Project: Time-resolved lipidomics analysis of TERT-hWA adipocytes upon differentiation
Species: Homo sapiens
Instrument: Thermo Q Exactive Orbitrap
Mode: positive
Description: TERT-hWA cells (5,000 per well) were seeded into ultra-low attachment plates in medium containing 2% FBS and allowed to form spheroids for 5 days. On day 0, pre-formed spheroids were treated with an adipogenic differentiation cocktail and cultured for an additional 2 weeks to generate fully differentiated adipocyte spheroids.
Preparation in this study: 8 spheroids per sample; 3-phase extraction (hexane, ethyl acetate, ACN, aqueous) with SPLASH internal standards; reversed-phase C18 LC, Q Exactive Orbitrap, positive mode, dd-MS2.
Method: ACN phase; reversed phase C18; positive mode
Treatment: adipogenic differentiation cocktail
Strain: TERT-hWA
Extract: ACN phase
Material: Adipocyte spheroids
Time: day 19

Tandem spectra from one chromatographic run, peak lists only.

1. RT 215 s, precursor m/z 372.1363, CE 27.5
51.9433 | 23
52.8951 | 27
60.0816 | 26
82.9456 | 27
90.9773 | 52
97.0071 | 72
98.9848 | 100
153.0192 | 22
158.9642 | 30
174.9925 | 65
217.2632 | 31
233.1779 | 22
251.0008 | 29
327.0788 | 62

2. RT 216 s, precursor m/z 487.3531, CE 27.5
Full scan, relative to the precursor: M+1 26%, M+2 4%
62.0609 | 17
80.9487 | 3
90.9774 | 2
97.0066 | 8
121.1016 | 2
139.1423 | 2
155.0108 | 4
272.2963 | 3
315.3394 | 7
346.3338 | 100
448.2517 | 2

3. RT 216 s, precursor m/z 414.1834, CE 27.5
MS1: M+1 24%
55.9084 | 7
65.9937 | 100
80.9485 | 14
90.9774 | 22
97.0063 | 29
102.1282 | 27
136.9734 | 7
149.8342 | 8
164.9207 | 15
197.0874 | 8
245.1868 | 10
276.0750 | 10
296.8273 | 8
327.0784 | 36

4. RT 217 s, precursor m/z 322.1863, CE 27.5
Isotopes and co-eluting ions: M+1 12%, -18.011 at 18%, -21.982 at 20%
57.0707 | 60
61.9837 | 43
77.8827 | 42
90.9774 | 43
97.0057 | 100
97.0089 | 89
145.1232 | 56
157.0499 | 64
181.1163 | 51
187.0971 | 84
215.9176 | 46
227.8169 | 44
241.1440 | 45
298.1124 | 45

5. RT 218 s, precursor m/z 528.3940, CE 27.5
86.0972 | 7
97.0085 | 3
104.1076 | 77
184.0737 | 100
258.1106 | 3
345.3280 | 2
510.3831 | 9
528.3943 | 10

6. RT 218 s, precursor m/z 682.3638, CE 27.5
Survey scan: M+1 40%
97.0082 | 14
158.9648 | 6
206.8947 | 6
216.9236 | 31
226.9520 | 17
232.1033 | 5
308.0146 | 5
322.9725 | 5
342.8701 | 9
483.7087 | 6
525.1826 | 34
581.2023 | 6
581.2446 | 100
637.3088 | 35

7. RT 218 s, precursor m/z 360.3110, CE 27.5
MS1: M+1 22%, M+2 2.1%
51.0742 | 2
80.9486 | 4
85.0715 | 2
91.0547 | 2
97.0075 | 14
107.9674 | 2
164.9209 | 15
224.8765 | 6
229.0457 | 3
258.1582 | 3
296.3169 | 2
327.1923 | 2
342.1938 | 4
342.2151 | 100

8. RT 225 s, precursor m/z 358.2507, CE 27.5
57.0708 | 8
66.0422 | 78
91.0549 | 86
97.0056 | 12
97.0086 | 16
149.0236 | 30
164.9209 | 100
215.0838 | 34
222.8794 | 68
232.9077 | 7
271.1461 | 8
275.1409 | 9
310.0781 | 7
358.2455 | 21

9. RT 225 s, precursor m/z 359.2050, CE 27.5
80.9485 | 3
96.9224 | 2
97.0056 | 3
97.0085 | 4
164.9208 | 64
222.8795 | 27
232.9081 | 9
257.1536 | 6
299.2012 | 2
341.1905 | 3
341.2116 | 100

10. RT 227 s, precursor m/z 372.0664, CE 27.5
53.0237 | 19
68.0436 | 22
80.0318 | 19
90.9775 | 29
97.0079 | 100
98.9848 | 62
115.0761 | 19
158.8039 | 21
172.0194 | 20
174.9925 | 69
251.0008 | 30
316.1618 | 21
327.0789 | 57
363.0443 | 21

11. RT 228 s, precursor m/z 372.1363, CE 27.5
88.0724 | 22
90.9773 | 93
97.0057 | 49
97.0089 | 59
98.9848 | 100
174.9927 | 72
216.0589 | 29
232.2005 | 25
251.0011 | 30
252.1141 | 26
254.8705 | 26
302.3690 | 29
327.0788 | 70

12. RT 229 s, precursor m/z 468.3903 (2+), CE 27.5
66.4042 | 46
66.4060 | 13
80.9486 | 22
89.0604 | 85
97.0069 | 15
128.9541 | 31
133.0863 | 100
164.9212 | 8
177.1128 | 37
206.8943 | 9
216.9231 | 22
239.1489 | 12
264.9287 | 11
283.1757 | 59

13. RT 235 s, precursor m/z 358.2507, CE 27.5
66.0415 | 14
66.0434 | 75
91.0550 | 96
97.0082 | 27
149.0239 | 42
159.0211 | 12
164.9209 | 100
194.1983 | 8
209.0811 | 9
215.0835 | 33
222.8794 | 61
232.9085 | 21
275.1418 | 19
304.7199 | 9

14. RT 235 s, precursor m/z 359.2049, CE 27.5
64.9671 | 3
69.0293 | 3
80.9486 | 4
88.8825 | 3
91.0549 | 5
96.9224 | 4
97.0086 | 12
106.0043 | 3
149.0237 | 4
164.9208 | 100
222.8795 | 57
232.9082 | 17
306.9535 | 3
341.2117 | 78

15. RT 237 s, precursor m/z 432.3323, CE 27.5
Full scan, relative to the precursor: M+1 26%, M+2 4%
65.9023 | 100
65.9042 | 58
80.9485 | 13
90.9773 | 78
97.0052 | 20
97.0083 | 40
133.0863 | 16
158.9642 | 42
164.9207 | 24
224.8016 | 10
272.7495 | 10
283.0678 | 11
306.8520 | 69
355.8436 | 12

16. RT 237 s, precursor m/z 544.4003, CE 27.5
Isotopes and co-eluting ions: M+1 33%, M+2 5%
57.0708 | 51
97.0080 | 8
285.1487 | 8
313.1432 | 16
323.2006 | 8
341.2118 | 18
369.2066 | 50
379.2636 | 13
397.2743 | 25
407.2586 | 7
425.2694 | 100
453.3367 | 12
463.3216 | 9
481.3318 | 57

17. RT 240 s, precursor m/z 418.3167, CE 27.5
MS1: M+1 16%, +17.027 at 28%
81.0276 | 12
90.9773 | 22
97.0079 | 100
112.9892 | 13
164.9210 | 53
175.0119 | 14
221.1986 | 13
222.8797 | 23
228.7376 | 26
228.7478 | 14
286.9552 | 14

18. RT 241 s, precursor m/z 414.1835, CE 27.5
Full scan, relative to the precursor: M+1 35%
73.0967 | 38
80.9485 | 46
90.9773 | 85
91.9547 | 31
97.0060 | 70
97.0090 | 63
102.1283 | 67
164.9209 | 41
171.8036 | 31
263.8274 | 33
271.2404 | 31
308.2943 | 32
327.0791 | 100
369.1236 | 50

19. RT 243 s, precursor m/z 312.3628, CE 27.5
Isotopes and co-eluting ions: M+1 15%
73.0292 | 2
90.9772 | 6
91.0550 | 7
91.0573 | 1
97.0078 | 5
98.9847 | 12
107.9673 | 7
149.0235 | 3
158.9643 | 4
159.0422 | 4
164.9205 | 1
182.9033 | 1
239.1493 | 3
312.3629 | 100

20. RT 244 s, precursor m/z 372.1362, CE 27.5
60.0816 | 14
66.0096 | 100
90.9773 | 21
97.0068 | 32
98.9847 | 26
171.1266 | 9
174.9928 | 20
205.1104 | 9
207.9212 | 9
211.1039 | 11
221.7771 | 9
251.0009 | 11
290.8453 | 8
327.0786 | 32

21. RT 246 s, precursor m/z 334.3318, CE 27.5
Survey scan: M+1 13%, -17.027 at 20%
57.0707 | 58
71.0863 | 100
73.0292 | 76
80.9486 | 83
82.9456 | 39
85.1019 | 55
87.0446 | 40
89.0603 | 51
90.9774 | 40
97.0071 | 73
151.0968 | 34
164.9209 | 57
204.2068 | 29
215.1283 | 52

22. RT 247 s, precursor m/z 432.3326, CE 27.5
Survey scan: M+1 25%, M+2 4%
54.9657 | 8
65.8880 | 24
65.8899 | 100
89.0603 | 17
90.9773 | 54
97.0067 | 39
100.0492 | 9
158.9642 | 24
164.9208 | 19
180.7781 | 8
306.8522 | 54
422.8789 | 11

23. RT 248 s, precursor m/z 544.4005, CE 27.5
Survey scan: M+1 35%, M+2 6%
57.0708 | 34
97.0056 | 30
97.0090 | 23
174.1773 | 11
285.1493 | 14
313.1435 | 16
341.2119 | 32
369.2056 | 55
397.2508 | 11
397.2761 | 16
425.2696 | 100
453.3374 | 18
481.3320 | 64
506.8655 | 12

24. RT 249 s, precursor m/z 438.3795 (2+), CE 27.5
66.4431 | 13
66.4451 | 7
89.0603 | 62
90.9773 | 6
97.0060 | 5
133.0862 | 98
149.1177 | 7
151.0965 | 15
158.9644 | 6
164.9207 | 11
177.1125 | 19
232.9084 | 5
239.1492 | 100
266.2846 | 8

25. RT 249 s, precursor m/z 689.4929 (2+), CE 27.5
97.0063 | 5
97.1018 | 4
102.0680 | 4
117.0914 | 18
131.0706 | 7
133.0862 | 100
149.1177 | 5
155.0993 | 7
161.1177 | 4
177.1125 | 39
199.1257 | 6
216.9235 | 4
221.1385 | 11
226.9521 | 7

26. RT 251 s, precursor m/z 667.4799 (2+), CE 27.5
97.0073 | 6
97.1017 | 9
111.1173 | 4
117.0915 | 16
124.0812 | 5
131.0705 | 7
133.0863 | 100
141.1639 | 4
149.1177 | 11
155.0993 | 7
161.1176 | 4
177.1125 | 43
199.1258 | 7
221.1396 | 11

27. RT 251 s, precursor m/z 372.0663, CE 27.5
90.9773 | 34
97.0080 | 56
98.9846 | 100
107.9673 | 20
116.8349 | 17
117.9001 | 23
174.9926 | 55
182.8850 | 19
207.0382 | 21
249.8337 | 19
281.7145 | 17
327.0789 | 41
342.3855 | 20
342.4070 | 19

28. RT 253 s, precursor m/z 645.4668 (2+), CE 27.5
89.0603 | 92
97.0084 | 5
97.1017 | 7
107.0707 | 5
117.0914 | 17
131.0707 | 8
133.0862 | 100
149.1174 | 14
155.0992 | 5
177.1124 | 42
199.1255 | 10
221.1386 | 6
283.1759 | 6
373.2121 | 7

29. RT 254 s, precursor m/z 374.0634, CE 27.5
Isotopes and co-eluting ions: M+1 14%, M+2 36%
86.0325 | 15
90.9774 | 42
98.9847 | 70
111.1531 | 16
152.1124 | 15
174.9929 | 29
176.9890 | 19
177.0915 | 37
186.0180 | 16
213.1854 | 22
245.1177 | 100
263.9661 | 16
301.1802 | 81
322.3504 | 17

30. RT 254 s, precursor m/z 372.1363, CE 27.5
66.0091 | 100
82.9456 | 15
90.9773 | 22
91.0580 | 8
97.0070 | 33
98.9847 | 43
107.9673 | 14
164.9206 | 8
174.9925 | 27
199.9749 | 8
245.0155 | 8
293.3227 | 8
316.0774 | 8
327.0785 | 27

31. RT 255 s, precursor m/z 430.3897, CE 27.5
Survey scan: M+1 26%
80.9485 | 5
90.9773 | 76
97.0084 | 4
158.9643 | 100
164.9209 | 3
226.9518 | 62
294.8787 | 4
311.2948 | 72
389.2082 | 7
430.3900 | 16

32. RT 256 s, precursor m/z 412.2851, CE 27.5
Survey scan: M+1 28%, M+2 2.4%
57.0708 | 12
65.8915 | 90
80.9486 | 32
82.9456 | 29
90.9773 | 31
97.0055 | 12
97.0088 | 18
158.9644 | 11
164.9208 | 12
208.8913 | 10
216.9229 | 17
218.9200 | 14
349.2167 | 41
367.2275 | 100

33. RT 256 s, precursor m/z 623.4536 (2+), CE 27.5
87.0447 | 21
89.0604 | 100
97.0082 | 8
97.1018 | 6
111.1172 | 6
117.0916 | 12
124.0810 | 8
131.0706 | 8
133.0863 | 92
149.1176 | 12
155.0995 | 9
177.1125 | 39
199.1255 | 8
221.1385 | 8

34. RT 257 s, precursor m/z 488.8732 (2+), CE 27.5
80.9486 | 40
90.9772 | 38
97.0081 | 6
158.9644 | 58
216.9232 | 100
226.9519 | 84
294.8796 | 5
306.5747 | 3
352.8394 | 4
466.5267 | 4
604.1277 | 3
655.4516 | 3
705.5793 | 4
892.5150 | 4

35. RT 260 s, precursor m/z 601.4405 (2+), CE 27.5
85.1019 | 11
87.0447 | 18
89.0604 | 100
97.1017 | 6
102.0682 | 10
107.0707 | 6
117.0915 | 13
124.0811 | 10
131.0707 | 8
133.0863 | 97
149.1177 | 14
177.1124 | 38
199.1256 | 5
221.1389 | 14

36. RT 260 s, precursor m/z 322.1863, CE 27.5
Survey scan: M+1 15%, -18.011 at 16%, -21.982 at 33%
97.0057 | 48
97.0085 | 90
111.0444 | 47
128.9539 | 37
143.0700 | 49
151.0967 | 61
157.0498 | 49
187.0971 | 100
217.1064 | 39
264.0999 | 43

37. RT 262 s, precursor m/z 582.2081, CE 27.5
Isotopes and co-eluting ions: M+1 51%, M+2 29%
62.0908 | 55
97.0087 | 100
120.0096 | 57
154.1012 | 55
157.9895 | 66
223.0635 | 89
226.9959 | 62
271.9870 | 70
339.7281 | 75
391.1447 | 72

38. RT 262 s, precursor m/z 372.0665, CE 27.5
73.0475 | 28
90.9773 | 50
91.0580 | 74
97.0067 | 100
98.9847 | 76
133.1049 | 19
159.0419 | 21
174.9926 | 60
250.9998 | 22
252.1562 | 17
286.0104 | 47
327.0791 | 52
356.0706 | 32

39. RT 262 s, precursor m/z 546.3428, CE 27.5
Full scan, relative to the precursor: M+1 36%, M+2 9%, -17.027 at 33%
57.0708 | 41
65.8936 | 100
65.8957 | 15
80.9485 | 27
90.9772 | 17
97.0064 | 25
97.0092 | 14
146.9821 | 37
158.9646 | 18
216.9232 | 74
226.9516 | 16
229.1229 | 72
341.3049 | 17
455.2427 | 35

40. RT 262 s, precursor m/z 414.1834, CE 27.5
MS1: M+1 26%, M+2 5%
80.9485 | 30
90.9773 | 78
97.0073 | 89
102.1282 | 68
164.9210 | 42
189.0159 | 30
197.9193 | 33
249.2484 | 32
280.7010 | 34
302.1453 | 38
324.3213 | 30
327.0785 | 100
336.0407 | 31
369.1254 | 73

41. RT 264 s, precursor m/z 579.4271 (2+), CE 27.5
80.0551 | 6
85.1019 | 16
87.0447 | 20
89.0603 | 100
97.0086 | 7
107.0707 | 6
117.0914 | 12
131.0706 | 5
133.0862 | 91
149.1175 | 16
177.1124 | 41
199.1254 | 7
221.1388 | 9
283.1750 | 5

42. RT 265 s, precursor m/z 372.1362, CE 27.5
73.0476 | 22
82.9457 | 23
90.9772 | 57
91.0581 | 91
97.0059 | 52
97.0091 | 41
98.9847 | 100
143.8400 | 23
159.0419 | 29
174.9924 | 60
250.9998 | 24
286.0098 | 36
327.0788 | 39
358.8012 | 21

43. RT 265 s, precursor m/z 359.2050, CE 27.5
54.0753 | 3
61.0730 | 3
91.0549 | 8
96.9225 | 3
97.0065 | 8
97.0094 | 3
149.0237 | 6
164.9209 | 100
172.0477 | 3
222.8795 | 59
232.9075 | 17
271.0941 | 3
302.9236 | 3
341.2120 | 19

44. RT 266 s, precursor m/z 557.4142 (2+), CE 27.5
80.0552 | 8
85.1018 | 20
87.0447 | 17
89.0604 | 100
102.0680 | 10
117.0913 | 10
133.0863 | 92
149.1175 | 16
155.0994 | 7
177.1125 | 37
199.1256 | 7
216.9230 | 15
221.1387 | 14
226.9521 | 17

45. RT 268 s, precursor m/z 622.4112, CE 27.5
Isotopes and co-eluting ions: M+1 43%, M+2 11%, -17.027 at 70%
59.0345 | 5
85.9860 | 4
97.0083 | 11
224.8770 | 5
290.8666 | 5
303.9128 | 5
475.2491 | 61
531.3116 | 100

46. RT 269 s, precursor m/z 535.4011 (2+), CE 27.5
80.0552 | 7
83.0863 | 6
85.1019 | 18
87.0448 | 17
89.0604 | 93
97.0070 | 16
102.0682 | 7
117.0915 | 8
133.0863 | 100
149.1176 | 15
155.0995 | 5
177.1125 | 40
199.1255 | 8
221.1385 | 12

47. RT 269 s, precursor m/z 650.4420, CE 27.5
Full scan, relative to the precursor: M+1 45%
97.0068 | 21
184.0736 | 59
226.9517 | 7
283.1731 | 5
312.1335 | 6
391.3321 | 5
433.4608 | 5
475.2487 | 49
519.0029 | 5
531.3118 | 100
562.3704 | 14
584.2205 | 5
606.3608 | 17
632.3396 | 7

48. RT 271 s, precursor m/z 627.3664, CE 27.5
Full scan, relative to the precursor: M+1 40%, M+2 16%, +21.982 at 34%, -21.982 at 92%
90.9774 | 18
97.0051 | 34
97.0085 | 83
158.9640 | 30
218.0368 | 19
218.9196 | 19
226.9522 | 48
229.2271 | 29
314.0563 | 18
326.7534 | 20
360.9636 | 19
583.3776 | 100
624.2030 | 20
627.3649 | 70

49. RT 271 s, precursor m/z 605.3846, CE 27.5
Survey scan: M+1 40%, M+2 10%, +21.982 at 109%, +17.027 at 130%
55.9861 | 5
59.0345 | 5
97.0063 | 23
152.0659 | 6
248.1841 | 5
303.3714 | 5
314.1430 | 5
340.4079 | 6
419.1862 | 8
465.7556 | 6
471.1404 | 6
475.2484 | 100
522.9199 | 6
531.3119 | 81

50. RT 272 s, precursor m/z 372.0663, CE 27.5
65.9921 | 41
65.9940 | 100
82.9456 | 22
90.9773 | 22
91.0583 | 12
97.0056 | 17
97.0088 | 29
98.9848 | 64
106.0913 | 11
107.9674 | 18
174.9926 | 33
251.0004 | 13
253.9635 | 12
327.0784 | 40

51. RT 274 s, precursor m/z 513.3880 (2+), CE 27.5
71.0864 | 15
85.1019 | 18
87.0447 | 14
89.0604 | 100
97.0067 | 7
102.0682 | 9
107.0707 | 8
117.0915 | 8
124.0809 | 8
133.0863 | 95
149.1176 | 13
155.0995 | 8
177.1126 | 40
221.1390 | 10

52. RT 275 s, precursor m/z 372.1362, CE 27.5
66.0106 | 100
82.8995 | 10
82.9456 | 13
90.9773 | 31
97.0060 | 27
98.9848 | 43
107.9674 | 18
174.9927 | 35
242.1394 | 10
251.0010 | 22
265.9480 | 10
268.2965 | 10
327.0783 | 27
348.1593 | 9

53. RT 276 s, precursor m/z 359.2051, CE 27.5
80.9486 | 4
91.0549 | 7
96.9224 | 4
97.0076 | 12
114.0141 | 3
149.0238 | 3
164.9209 | 100
204.8933 | 4
222.8795 | 55
232.9081 | 16
241.8883 | 4
341.2122 | 20

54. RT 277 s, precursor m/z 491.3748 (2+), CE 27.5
71.0863 | 21
73.0655 | 9
85.1019 | 16
87.0448 | 13
89.0604 | 100
97.0065 | 6
117.0913 | 6
124.0810 | 9
133.0862 | 97
149.1175 | 14
155.0990 | 10
177.1125 | 37
199.1257 | 7
221.1389 | 12

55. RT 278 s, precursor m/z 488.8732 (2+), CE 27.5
80.9485 | 38
85.3970 | 4
90.9772 | 38
97.0071 | 12
158.9644 | 56
164.9209 | 4
185.0298 | 3
198.9571 | 6
216.9231 | 100
226.9519 | 84
255.3755 | 3
270.9123 | 4
527.8480 | 4
775.5991 | 3

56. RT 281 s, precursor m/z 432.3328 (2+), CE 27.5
65.7836 | 54
65.7856 | 80
82.9456 | 10
89.0604 | 12
90.9773 | 66
97.0061 | 27
97.0094 | 14
133.0863 | 17
158.9644 | 62
159.9679 | 14
164.9206 | 16
226.9520 | 19
227.9558 | 23
306.8524 | 100

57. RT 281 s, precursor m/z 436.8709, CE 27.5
57.0708 | 19
71.0863 | 32
72.0897 | 3
96.9223 | 5
97.0072 | 5
149.0237 | 100
150.0269 | 15
164.9209 | 26
167.0342 | 29
168.0373 | 6
191.0706 | 14
209.0813 | 18
232.9083 | 36
300.8950 | 5

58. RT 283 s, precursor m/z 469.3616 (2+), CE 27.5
66.0755 | 26
71.0864 | 24
85.1019 | 16
87.0447 | 16
89.0604 | 98
102.0681 | 11
124.0811 | 9
128.9539 | 13
133.0863 | 100
149.1177 | 15
155.0993 | 8
177.1125 | 37
199.1257 | 8
221.1387 | 9

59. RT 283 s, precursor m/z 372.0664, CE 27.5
82.9456 | 20
88.1069 | 20
90.9773 | 44
91.0580 | 26
97.0080 | 100
98.9847 | 83
104.8594 | 19
107.9676 | 25
159.0417 | 21
174.9926 | 75
208.1148 | 22
251.0010 | 36
327.0782 | 60
354.2415 | 20

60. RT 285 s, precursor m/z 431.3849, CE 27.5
67.0550 | 3
81.0706 | 7
90.9773 | 85
91.9805 | 3
95.0862 | 4
97.0053 | 3
97.0087 | 6
107.0860 | 2
158.9644 | 100
159.9676 | 3
173.1330 | 2
226.9518 | 49
228.1963 | 3
312.2986 | 4

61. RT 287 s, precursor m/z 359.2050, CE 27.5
66.0108 | 39
80.9486 | 4
90.9773 | 6
91.0550 | 6
92.0583 | 6
94.8864 | 3
97.0084 | 10
164.9209 | 100
201.8210 | 3
222.8795 | 62
232.9080 | 19
312.9702 | 4
339.7673 | 4
341.2116 | 17

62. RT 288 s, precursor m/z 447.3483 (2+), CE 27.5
65.9764 | 51
71.0863 | 22
85.1019 | 25
89.0604 | 100
90.9773 | 28
97.0073 | 22
107.9674 | 16
133.0863 | 99
149.1175 | 19
158.9643 | 34
177.1125 | 40
226.9520 | 31
243.9419 | 18
379.2821 | 29

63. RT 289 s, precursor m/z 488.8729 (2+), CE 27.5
80.9486 | 42
90.9772 | 44
97.0062 | 6
97.0091 | 4
148.9355 | 4
158.9644 | 58
164.9208 | 5
198.9570 | 5
216.9231 | 100
226.9518 | 96
294.8780 | 4
589.0454 | 4
622.4258 | 4
718.7971 | 4

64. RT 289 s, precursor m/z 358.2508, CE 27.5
90.9773 | 9
91.0549 | 90
96.9224 | 8
97.0075 | 26
149.0235 | 48
162.8699 | 8
164.9209 | 100
209.0809 | 14
215.0840 | 53
222.8795 | 47
232.9080 | 15
271.1465 | 15
275.1412 | 14
326.7792 | 8

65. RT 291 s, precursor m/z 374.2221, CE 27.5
65.8979 | 19
65.8999 | 12
90.9774 | 4
97.0086 | 8
98.9848 | 10
164.9208 | 8
174.9925 | 7
176.9897 | 3
180.8947 | 3
213.1853 | 7
247.2442 | 3
253.0000 | 2
306.8516 | 4
374.2224 | 100

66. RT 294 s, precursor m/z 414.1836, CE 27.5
90.9772 | 8
97.0059 | 13
97.0091 | 7
102.1283 | 9
171.0059 | 17
172.0092 | 14
174.8178 | 4
189.0163 | 32
190.0198 | 17
301.1416 | 44
302.1450 | 100
327.0787 | 16
348.1590 | 4
369.1263 | 4

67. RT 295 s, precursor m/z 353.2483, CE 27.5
57.0708 | 34
80.9486 | 100
90.9773 | 95
97.0073 | 7
148.9354 | 4
158.9644 | 43
164.9207 | 4
216.9234 | 11
226.9517 | 5
241.1224 | 6
293.1730 | 4
297.1856 | 28
338.2197 | 15
353.2443 | 8

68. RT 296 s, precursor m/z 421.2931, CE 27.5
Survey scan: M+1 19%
57.0707 | 5
80.9486 | 98
89.0603 | 5
90.9773 | 91
97.0060 | 11
106.8466 | 4
133.0862 | 5
148.9357 | 9
158.9644 | 67
164.9207 | 3
216.9231 | 54
226.9521 | 26
349.6647 | 4
421.2931 | 100

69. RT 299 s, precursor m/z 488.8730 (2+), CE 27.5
80.9486 | 33
90.9773 | 43
94.0175 | 3
97.0065 | 8
158.9644 | 56
198.9572 | 5
202.4261 | 3
216.9232 | 100
226.9520 | 94
352.8401 | 3
421.2948 | 6
425.3055 | 3
466.7113 | 3
966.9711 | 3

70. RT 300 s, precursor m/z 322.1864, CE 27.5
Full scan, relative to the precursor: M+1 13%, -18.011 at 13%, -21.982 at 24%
73.9267 | 32
80.8698 | 26
97.0077 | 100
118.0656 | 26
136.1713 | 26
143.0708 | 34
146.8765 | 31
157.0498 | 49
187.0966 | 60
208.1146 | 27
299.0624 | 35

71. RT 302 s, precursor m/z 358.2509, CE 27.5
57.0707 | 10
90.9772 | 18
91.0549 | 100
97.0056 | 25
97.0089 | 26
149.0236 | 55
153.8676 | 9
164.9209 | 83
215.0835 | 37
222.8798 | 43
232.9084 | 12
271.1471 | 13
275.1409 | 16
341.0944 | 9

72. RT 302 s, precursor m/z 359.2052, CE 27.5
67.9599 | 3
80.9484 | 4
91.1206 | 3
92.0583 | 5
96.9224 | 7
97.0081 | 8
128.1334 | 4
164.9209 | 100
174.1108 | 4
174.1195 | 3
222.8796 | 68
232.9083 | 21
341.2117 | 9
352.3838 | 4

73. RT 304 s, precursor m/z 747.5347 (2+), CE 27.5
111.1172 | 5
117.0914 | 19
124.0811 | 8
131.0705 | 9
133.0863 | 100
146.0941 | 5
151.0969 | 5
155.0993 | 7
175.0971 | 7
177.1126 | 36
199.1256 | 5
221.1389 | 11
239.1500 | 5
327.2000 | 4

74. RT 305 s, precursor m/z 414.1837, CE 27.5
65.8914 | 6
65.8930 | 45
88.1128 | 5
90.9773 | 6
97.0075 | 15
102.1283 | 14
171.0055 | 20
172.0093 | 10
189.0162 | 33
190.0195 | 17
301.1416 | 59
302.1449 | 100
327.0790 | 13
369.1263 | 4

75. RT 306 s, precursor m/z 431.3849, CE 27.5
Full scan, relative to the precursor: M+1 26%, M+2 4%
65.8931 | 18
81.0706 | 5
83.0863 | 5
90.9773 | 81
95.0862 | 5
97.0075 | 6
97.1018 | 3
158.9644 | 100
163.1484 | 3
164.9210 | 3
175.1485 | 4
181.1593 | 2
226.9519 | 52
228.1964 | 2

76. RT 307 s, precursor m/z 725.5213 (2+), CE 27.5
102.0682 | 5
117.0915 | 14
124.0811 | 6
131.0708 | 6
133.0863 | 100
155.0996 | 6
158.9644 | 3
175.0971 | 5
177.1125 | 42
221.1387 | 11
283.1758 | 5
300.8961 | 6
335.1255 | 5
413.2666 | 6

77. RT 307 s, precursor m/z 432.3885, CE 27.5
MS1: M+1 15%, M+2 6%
80.9486 | 22
83.0864 | 11
88.9708 | 12
89.0605 | 23
90.9773 | 100
91.9807 | 13
97.0063 | 26
97.0091 | 14
158.9645 | 68
164.9211 | 17
171.8412 | 11
226.9520 | 25
227.9553 | 14
306.8517 | 65

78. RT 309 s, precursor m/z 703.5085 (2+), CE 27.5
97.0081 | 6
97.1018 | 8
102.0681 | 6
117.0915 | 14
124.0811 | 7
131.0705 | 8
133.0862 | 100
149.1176 | 7
175.0968 | 6
177.1125 | 47
184.0735 | 9
221.1385 | 10
226.9519 | 21
283.1756 | 6

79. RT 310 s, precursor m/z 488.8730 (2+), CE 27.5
74.2731 | 2
76.6105 | 3
80.9486 | 39
90.9773 | 39
97.0064 | 7
158.9644 | 60
198.9573 | 7
216.9232 | 100
224.8768 | 3
226.9518 | 89
294.8798 | 4
398.8503 | 3
598.8167 | 3
968.8305 | 3

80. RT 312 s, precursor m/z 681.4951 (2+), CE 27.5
97.0075 | 8
97.1018 | 7
102.0681 | 5
111.1173 | 4
117.0914 | 15
131.0705 | 8
133.0862 | 100
149.1175 | 9
155.0992 | 4
175.0969 | 7
177.1125 | 46
199.1258 | 6
221.1386 | 11
283.1756 | 4

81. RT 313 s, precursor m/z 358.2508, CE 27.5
90.9774 | 9
91.0549 | 68
97.0072 | 26
149.0236 | 47
157.8238 | 8
159.0207 | 9
164.9209 | 100
181.7942 | 8
186.0324 | 9
215.0839 | 56
222.8794 | 45
232.9082 | 14
275.1406 | 13
321.2557 | 8

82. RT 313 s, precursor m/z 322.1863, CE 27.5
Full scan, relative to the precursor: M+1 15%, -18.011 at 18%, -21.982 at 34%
62.8857 | 27
89.0604 | 74
97.0068 | 93
124.9629 | 29
157.0498 | 47
187.0968 | 100
303.8855 | 34

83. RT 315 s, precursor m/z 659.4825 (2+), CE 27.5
97.1017 | 6
102.0681 | 5
111.1174 | 5
117.0915 | 11
124.0811 | 4
131.0705 | 6
133.0863 | 100
149.1175 | 10
155.0993 | 5
175.0971 | 5
177.1125 | 37
199.1255 | 5
221.1388 | 12
283.1760 | 4

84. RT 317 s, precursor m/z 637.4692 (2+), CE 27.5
89.0604 | 91
97.1017 | 5
102.0681 | 5
117.0915 | 13
124.0811 | 9
131.0707 | 6
133.0863 | 100
149.1177 | 11
175.0969 | 6
177.1125 | 42
199.1259 | 6
221.1386 | 11
525.1813 | 6
581.2439 | 10

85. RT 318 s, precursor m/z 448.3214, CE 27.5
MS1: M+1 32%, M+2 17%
65.9298 | 5
65.9317 | 4
90.9773 | 7
97.0073 | 3
107.9674 | 4
128.9539 | 1
158.9644 | 5
164.9210 | 1
226.9519 | 3
243.9426 | 2
306.8526 | 2
430.2104 | 1
430.3116 | 4
448.3221 | 100

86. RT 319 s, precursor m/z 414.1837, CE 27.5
65.9308 | 31
80.9486 | 4
82.9457 | 4
90.9774 | 7
97.0059 | 6
102.1283 | 8
171.0056 | 18
172.0092 | 5
189.0164 | 31
190.0197 | 19
216.8922 | 3
301.1418 | 42
302.1451 | 100
327.0785 | 10

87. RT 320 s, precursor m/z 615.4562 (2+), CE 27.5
85.1019 | 16
87.0447 | 15
89.0604 | 86
102.0682 | 8
117.0915 | 10
131.0707 | 9
133.0863 | 100
146.0942 | 5
149.1177 | 11
175.0969 | 7
177.1126 | 39
199.1259 | 8
221.1390 | 12
283.1759 | 6

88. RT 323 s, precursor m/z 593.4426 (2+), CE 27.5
85.1019 | 16
87.0448 | 16
89.0604 | 96
97.0055 | 7
97.0090 | 10
97.1018 | 7
117.0914 | 11
131.0708 | 7
133.0863 | 100
149.1176 | 12
177.1126 | 43
199.1257 | 8
221.1391 | 12
265.1653 | 6

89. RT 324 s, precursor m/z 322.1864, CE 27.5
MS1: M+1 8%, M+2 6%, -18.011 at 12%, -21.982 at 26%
57.0707 | 47
97.0061 | 51
97.0087 | 68
132.0956 | 37
133.9789 | 43
134.1665 | 36
134.9534 | 41
187.0968 | 100
243.9209 | 42
288.8407 | 43
311.2926 | 34

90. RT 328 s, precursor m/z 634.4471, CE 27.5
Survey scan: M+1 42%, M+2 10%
80.9487 | 3
90.9773 | 21
97.0056 | 7
97.0091 | 7
102.1283 | 3
158.9644 | 33
216.9225 | 4
226.9518 | 100
233.1539 | 7
459.2529 | 6
473.3053 | 8
515.3168 | 9
543.3843 | 60
571.3800 | 22

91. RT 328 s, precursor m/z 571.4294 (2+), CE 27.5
85.1013 | 3
87.0442 | 4
89.0599 | 24
133.0862 | 26
149.1177 | 3
155.0988 | 2
177.1124 | 9
221.1387 | 4
233.1541 | 13
459.2539 | 8
461.3074 | 3
473.3061 | 7
515.3171 | 20
543.3845 | 100
